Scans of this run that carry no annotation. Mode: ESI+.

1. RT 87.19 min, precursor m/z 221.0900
# large (above 10% of base peak)
161.0070 / 163.0573 / 165.1497 / 175.1320 / 179.1226 / 193.2083 / 203.1433
# small (below 10%)
107.0967 / 108.9156 / 119.0643 / 133.0266 / 135.1675 / 137.0300 / 147.0967 / 150.1084 / 151.0428 / 159.1693 / 161.9025 / 177.1561 / 178.1735 / 204.1225

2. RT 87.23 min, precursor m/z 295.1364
# large (above 10% of base peak)
235.1085 / 237.0889 / 259.1370 / 277.1821
# small (below 10%)
99.0703 / 122.9796 / 135.1748 / 149.0962 / 157.1359 / 165.0424 / 177.1346 / 179.1344 / 207.1416 / 209.1658 / 219.0289 / 221.1103 / 236.1997 / 239.1742 / 249.2754 / 251.2491 / 253.1689 / 267.2005 / 278.2292

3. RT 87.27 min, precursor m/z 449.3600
# large (above 10% of base peak)
85.1102 / 99.0883 / 100.1086 / 141.0789 / 142.0750 / 143.1558 / 289.2152 / 290.1832 / 291.1523 / 307.2368 / 308.1712 / 309.1843 / 361.2865 / 389.3018 / 391.3470 / 431.3381 / 432.2502 / 433.1680
# small (below 10%)
148.9348 / 150.0651 / 151.0118 / 319.2759 / 335.2086 / 347.2750 / 375.2888 / 387.4103 / 403.3361 / 413.4338

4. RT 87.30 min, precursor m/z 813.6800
# large (above 10% of base peak)
183.9515 / 628.5781 / 795.7600
# small (below 10%)
673.5144 / 728.5792 / 739.5719 / 753.7485 / 754.6836 / 755.7305 / 756.7028 / 771.5459 / 796.7604

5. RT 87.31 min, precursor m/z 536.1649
# large (above 10% of base peak)
149.0450 / 167.0554 / 221.0843 / 281.0514 / 299.0620 / 341.0184 / 344.9765 / 359.0289 / 415.0369
# small (below 10%)
100.1123 / 147.0655 / 223.0635 / 225.0429 / 239.0947 / 326.9659 / 417.8572 / 476.8695

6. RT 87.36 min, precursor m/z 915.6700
# large (above 10% of base peak)
469.3042
# small (below 10%)
855.7308 / 857.4153 / 896.9977 / 897.8064 / 898.6147

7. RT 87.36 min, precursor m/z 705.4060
# large (above 10% of base peak)
184.0733 / 259.0651 / 469.3282
# small (below 10%)
123.0418 / 169.1074 / 181.0837 / 185.0771 / 195.0987 / 197.0795 / 223.1425 / 225.0873 / 239.1247 / 242.2106 / 255.1196 / 311.1404 / 347.0505 / 387.4789 / 453.2143 / 504.9375 / 579.3573

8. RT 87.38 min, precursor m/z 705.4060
# large (above 10% of base peak)
258.9697 / 469.2978 / 579.4562 / 645.5590 / 687.7213
# small (below 10%)
183.9850 / 501.3279 / 545.5179 / 573.3846 / 575.3848 / 603.5628 / 617.3752 / 631.3646 / 647.4852 / 686.9734

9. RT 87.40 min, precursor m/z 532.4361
# large (above 10% of base peak)
433.3696 / 472.2865 / 474.4479 / 514.3607 / 515.3445
# small (below 10%)
197.0899 / 310.2125 / 329.1204 / 349.3006 / 350.3557 / 383.2135 / 388.2973 / 400.3708 / 402.2578 / 403.1860 / 415.4012 / 431.3528 / 440.3741 / 444.4088 / 447.2568 / 448.4193 / 469.3801 / 471.4704 / 473.2861 / 475.3553 / 487.3307 / 497.3318 / 523.4276

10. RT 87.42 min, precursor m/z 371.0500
# large (above 10% of base peak)
128.9619 / 146.9788 / 194.9876 / 241.1207 / 259.1281 / 295.0194 / 311.0241 / 313.1976 / 328.9588 / 352.1963 / 353.1906 / 354.2671 / 355.0674
# small (below 10%)
100.1332 / 106.0939 / 110.9987 / 179.0861 / 222.9831 / 237.1110 / 239.1327 / 240.2658 / 253.1342 / 255.0733 / 268.1759 / 283.1471 / 297.2514 / 310.2998 / 335.0396

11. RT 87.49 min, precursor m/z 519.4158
# large (above 10% of base peak)
180.9998 / 253.2256 / 255.2061 / 313.1984 / 431.4575 / 445.2573 / 459.3088 / 461.3862 / 500.5587 / 501.4751 / 502.3940 / 503.4756
# small (below 10%)
123.0535 / 151.0573 / 325.1034 / 327.2496 / 329.2762 / 387.2901 / 420.3943 / 427.2349 / 443.2823 / 447.4002 / 457.4116 / 460.3539 / 473.4032 / 483.4696 / 484.4297 / 485.3350

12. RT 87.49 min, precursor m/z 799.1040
# large (above 10% of base peak)
123.0416 / 146.9816 / 184.0734 / 314.9225 / 429.0641 / 739.5631
# small (below 10%)
95.0852 / 181.0840 / 186.0782 / 203.0628 / 214.0228 / 230.8567 / 232.9405 / 239.1237 / 426.4214 / 478.0684 / 613.6766 / 615.5645 / 630.1458

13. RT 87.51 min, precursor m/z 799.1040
# large (above 10% of base peak)
183.9857 / 411.1117 / 525.4495 / 543.4805 / 605.1947 / 657.6893 / 669.5702 / 685.6407 / 711.5856 / 737.6483 / 738.4720 / 739.6284 / 740.7316 / 741.4597 / 755.5201 / 756.5916 / 780.8309 / 781.8160
# small (below 10%)
429.1250 / 463.5067 / 552.4421 / 553.4496 / 595.4141 / 615.6638 / 668.4891 / 710.7063 / 725.5419 / 763.7511

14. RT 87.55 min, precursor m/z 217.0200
# large (above 10% of base peak)
155.0389 / 157.1083 / 158.1599 / 161.1186 / 173.0777 / 174.9717 / 175.9920 / 199.1280 / 200.0870
# small (below 10%)
71.0981 / 95.1278 / 102.0836 / 109.0756 / 111.0867 / 115.0606 / 117.0825 / 119.1463 / 123.0530 / 129.0932 / 133.0779 / 147.0597 / 165.0191 / 182.2094 / 183.1344 / 185.0831 / 189.0958

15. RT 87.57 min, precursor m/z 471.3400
# large (above 10% of base peak)
453.3039 / 471.3454
# small (below 10%)
181.0460 / 209.1211 / 223.0219 / 225.1579 / 237.0730 / 239.0541 / 267.2069 / 270.3358 / 271.2043 / 281.1096 / 283.2275 / 297.2653 / 309.2007 / 311.1806 / 325.2443 / 327.2061 / 330.3034 / 331.1811 / 339.2203 / 341.1760 / 353.1485 / 383.2610 / 397.1889 / 411.2478 / 413.1708 / 454.3594

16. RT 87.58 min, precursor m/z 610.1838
# large (above 10% of base peak)
149.0449 / 221.0844 / 239.0949 / 281.0513 / 283.2633 / 285.0098 / 299.0618 / 355.0700 / 400.9844
# small (below 10%)
100.1123 / 167.0552 / 266.9994 / 344.9765 / 415.0367 / 418.9958

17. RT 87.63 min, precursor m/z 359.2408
# large (above 10% of base peak)
123.0326 / 136.9881 / 211.1797 / 255.2153 / 271.1519 / 281.2026 / 285.2247 / 299.1011 / 317.2606 / 341.2632 / 342.2612
# small (below 10%)
165.1294 / 178.9576 / 184.9441 / 189.0700 / 197.1009 / 229.2863 / 233.2453 / 237.1549 / 253.2045 / 269.1810 / 277.2119 / 301.2049 / 302.2830 / 315.2710 / 323.2253 / 325.2844 / 331.2400

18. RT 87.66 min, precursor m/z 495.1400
# large (above 10% of base peak)
259.0651 / 439.2036
# small (below 10%)
383.1407

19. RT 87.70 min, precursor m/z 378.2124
# large (above 10% of base peak)
99.0697 / 111.0753 / 115.0942 / 293.0600 / 315.2543 / 318.1969 / 319.1969 / 320.1693 / 321.1723 / 343.1205 / 359.3362 / 360.2344 / 361.1550
# small (below 10%)
97.1298 / 113.1234 / 123.0497 / 125.0207 / 149.0895 / 155.1185 / 157.1210 / 179.0188 / 193.0712 / 248.1960 / 275.3083 / 333.1264 / 335.2354 / 336.2608 / 342.2784

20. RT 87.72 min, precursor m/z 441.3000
# large (above 10% of base peak)
129.0251 / 136.9693 / 195.1595 / 237.1794 / 251.2321 / 253.1092 / 255.2012 / 269.1395 / 283.2191 / 287.2778 / 293.2568 / 295.1651 / 309.1646 / 311.2258 / 315.1643 / 353.2686 / 367.1528 / 381.2098 / 383.1924 / 385.2811 / 395.3657 / 423.4308 / 424.3673
# small (below 10%)
259.0500 / 301.3201 / 325.2325 / 339.2830 / 382.2358

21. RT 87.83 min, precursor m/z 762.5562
# large (above 10% of base peak)
100.1123 / 184.0733 / 495.2662
# small (below 10%)
124.9999 / 185.0769 / 551.3281

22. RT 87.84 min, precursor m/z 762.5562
# large (above 10% of base peak)
183.9818 / 663.4769
# small (below 10%)
577.6465 / 607.3967 / 664.3348 / 702.5084 / 744.6976 / 745.7573

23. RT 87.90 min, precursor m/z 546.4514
# large (above 10% of base peak)
447.3059 / 528.4282 / 529.3916
# small (below 10%)
446.0406 / 488.2413 / 489.4307 / 527.7032

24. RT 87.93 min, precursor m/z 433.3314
# large (above 10% of base peak)
85.0923 / 99.0822 / 127.0347 / 141.0491 / 148.9433 / 275.0728 / 289.0590 / 293.1225 / 307.1837 / 320.8773 / 322.9772 / 415.3073
# small (below 10%)
208.8971 / 210.9132 / 239.1406 / 274.0174 / 318.9374 / 321.9165 / 345.1935 / 373.2448 / 375.2657 / 416.3023

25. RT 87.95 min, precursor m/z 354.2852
# large (above 10% of base peak)
103.0634 / 175.0717 / 337.2478
# small (below 10%)
336.3516

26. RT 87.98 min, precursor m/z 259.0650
# large (above 10% of base peak)
147.0620 / 157.0190 / 171.1701 / 189.1895 / 199.1471 / 213.1332 / 217.1279 / 223.2152 / 231.2782 / 241.2652 / 242.2641
# small (below 10%)
109.0926 / 110.1066 / 114.8859 / 121.0096 / 149.1036 / 151.1906 / 152.1357 / 159.0785 / 163.1131 / 174.1799 / 195.0887 / 198.2113 / 200.1509 / 201.2018 / 202.0804 / 227.1705 / 230.1573

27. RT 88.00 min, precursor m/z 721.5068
# large (above 10% of base peak)
184.0733 / 185.0775
# small (below 10%)
100.1123 / 123.0412 / 175.8496 / 195.0981 / 197.0789 / 211.0967 / 233.0740 / 329.1559 / 490.6548 / 619.7070 / 639.2020

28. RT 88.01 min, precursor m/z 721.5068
# large (above 10% of base peak)
184.0692 / 309.3119 / 365.2020 / 465.3604 / 475.3050 / 489.5114 / 501.5063 / 517.3082 / 529.3820 / 531.4276 / 533.4327 / 547.3734 / 551.4579 / 575.4063 / 591.4678 / 597.6021 / 621.5928 / 623.5988 / 633.4862 / 647.3184 / 661.4489 / 663.4264 / 703.4453 / 704.4667
# small (below 10%)
397.2644 / 473.3693 / 481.2534 / 561.5538

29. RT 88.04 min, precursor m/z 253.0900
# large (above 10% of base peak)
108.9268 / 116.9682 / 126.9373 / 132.9631 / 168.9842 / 211.0311
# small (below 10%)
95.0859 / 100.1124 / 109.1014 / 121.1017 / 123.0808 / 123.1166 / 149.1329 / 150.9735 / 179.0681 / 195.0361 / 195.1002 / 211.1527 / 217.1586

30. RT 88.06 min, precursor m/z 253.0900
# large (above 10% of base peak)
193.0039 / 194.9598 / 210.9755 / 235.1489
# small (below 10%)
59.0833 / 123.1054 / 151.0541 / 168.9292 / 179.0379 / 197.1356 / 207.0932 / 210.0599 / 217.1341 / 225.1622

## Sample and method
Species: Mus musculus
Mass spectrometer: LTQ Orbitrap Velos
Material: lung
Time: 2 days
Method: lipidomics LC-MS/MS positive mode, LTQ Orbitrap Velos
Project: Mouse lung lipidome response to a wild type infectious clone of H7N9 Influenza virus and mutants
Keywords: omics, lipidomics, H7N9
MassIVE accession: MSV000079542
